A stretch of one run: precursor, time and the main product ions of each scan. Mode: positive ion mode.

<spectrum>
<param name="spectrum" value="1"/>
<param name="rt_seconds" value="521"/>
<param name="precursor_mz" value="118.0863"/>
<masses>76.9320 118.0859</masses>
<heights>42 999</heights>
</spectrum>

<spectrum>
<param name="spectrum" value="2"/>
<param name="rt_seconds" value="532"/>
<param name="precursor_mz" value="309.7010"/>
<masses>97.9929 109.0998 181.1028 230.1560 239.1572 248.1611 257.1638 275.1801 286.6858 291.1620 295.6899 296.1967 298.1937 298.6928 299.1960 299.6965 307.1974 307.6982</masses>
<heights>111 60 60 162 243 300 143 70 215 68 115 109 999 360 128 60 342 157</heights>
</spectrum>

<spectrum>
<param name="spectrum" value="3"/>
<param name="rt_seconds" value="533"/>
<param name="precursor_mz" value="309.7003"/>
<masses>97.9912 201.1637 230.1482 232.1663 239.1548 248.1600 257.1703 266.1691 286.6823 287.1861 287.6899 295.6875 296.1884 298.1932 298.6956 299.1959 307.1980 307.7003</masses>
<heights>120 72 70 67 428 251 135 124 177 67 66 97 81 999 565 131 291 159</heights>
</spectrum>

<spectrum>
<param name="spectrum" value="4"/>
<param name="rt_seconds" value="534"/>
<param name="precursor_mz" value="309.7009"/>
<masses>109.1024 133.1041 158.1068 181.1034 185.1316 187.1450 230.1486 239.1553 248.1623 257.1684 289.1861 295.6855 296.7108 298.1916 298.6950 299.1968 307.1965 307.7045</masses>
<heights>65 62 79 73 63 77 170 173 284 123 81 104 95 999 363 155 201 79</heights>
</spectrum>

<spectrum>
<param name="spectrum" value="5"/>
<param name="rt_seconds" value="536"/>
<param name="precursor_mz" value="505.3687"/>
<masses>455.3390 455.8306 464.3363 465.2993 467.3478 468.3506 473.3482 473.8503 474.3500 482.3531 482.8563 483.3166 483.3546 484.8564 485.3579 493.8600 494.3648 501.3233</masses>
<heights>103 74 94 77 351 111 999 687 178 626 242 87 137 287 229 84 75 72</heights>
</spectrum>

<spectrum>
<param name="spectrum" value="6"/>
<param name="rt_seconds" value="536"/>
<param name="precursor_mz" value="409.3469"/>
<masses>97.1033 98.9850 119.0872 133.1008 137.1298 155.0119 175.1466 177.1661 183.0385 187.1466 189.1657 201.1639 203.1719 227.1850 253.2588 273.2299 407.2556 409.3459</masses>
<heights>70 70 152 163 85 222 122 206 69 87 119 135 88 101 70 69 73 999</heights>
</spectrum>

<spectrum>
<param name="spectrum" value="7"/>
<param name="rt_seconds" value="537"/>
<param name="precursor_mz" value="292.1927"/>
<masses>79.0533 95.0847 131.9782 154.9886 171.1146 177.1724 191.1221 200.1095 215.1809 227.1293 243.1194 247.9577 251.1663 263.1736 281.1281 281.1880 289.6920 292.1942</masses>
<heights>102 255 173 258 129 95 102 102 88 112 102 119 102 133 126 336 166 999</heights>
</spectrum>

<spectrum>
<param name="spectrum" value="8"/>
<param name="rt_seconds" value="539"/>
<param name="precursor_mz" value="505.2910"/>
<masses>142.0276 155.0023 176.9928 192.1161 195.0032 249.2617 251.0242 312.2094 353.2945 413.2462 460.2778 467.3469 485.3545 488.5774 493.3492 502.3580 503.3618 505.2864</masses>
<heights>46 46 137 37 130 41 100 37 44 57 39 41 41 40 41 67 37 999</heights>
</spectrum>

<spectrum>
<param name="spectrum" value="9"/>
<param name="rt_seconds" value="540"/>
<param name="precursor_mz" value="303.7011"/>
<masses>99.1137 110.1040 121.0985 129.0664 135.1204 185.0296 187.1464 217.9835 233.0995 261.1364 266.0638 270.1371 281.7014 282.1348 291.1870 291.6844 292.1937 292.6974</masses>
<heights>108 104 176 133 172 119 144 122 119 183 129 701 155 165 460 248 999 449</heights>
</spectrum>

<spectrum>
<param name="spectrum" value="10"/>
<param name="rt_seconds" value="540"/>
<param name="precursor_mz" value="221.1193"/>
<masses>74.9776 91.0551 130.9998 133.0327 149.0129 162.0849 167.0235 175.0943 178.1445 181.1094 184.1020 186.0835 198.1037 200.9639 202.8218 212.1073 216.0458 221.1174</masses>
<heights>81 140 92 81 227 108 405 86 84 86 86 135 100 84 95 92 81 999</heights>
</spectrum>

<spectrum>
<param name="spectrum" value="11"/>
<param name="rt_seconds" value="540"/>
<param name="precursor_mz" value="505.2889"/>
<masses>176.9915 184.0735 195.0024 243.1739 251.0269 353.3031 354.3080 355.1681 369.2032 379.2793 380.2643 471.3203 489.3113 502.3571 503.2952 503.3761 503.7839 505.2904</masses>
<heights>145 60 108 38 108 78 64 53 51 39 41 52 55 143 66 71 42 999</heights>
</spectrum>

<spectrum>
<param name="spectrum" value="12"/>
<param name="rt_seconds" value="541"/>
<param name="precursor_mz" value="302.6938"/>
<masses>79.0569 97.9945 125.1009 145.1020 175.1505 185.1339 223.1255 242.0845 250.1626 258.2262 259.1683 261.1310 263.1364 271.1748 291.1860 291.6862 292.1901 300.1836</masses>
<heights>176 190 92 110 94 115 108 75 71 101 115 73 75 82 999 254 280 75</heights>
</spectrum>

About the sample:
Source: Mus musculus
MS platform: maXis
Preparation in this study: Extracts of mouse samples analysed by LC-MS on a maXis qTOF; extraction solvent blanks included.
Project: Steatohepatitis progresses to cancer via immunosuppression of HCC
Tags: HCC, NAFLD, NASH
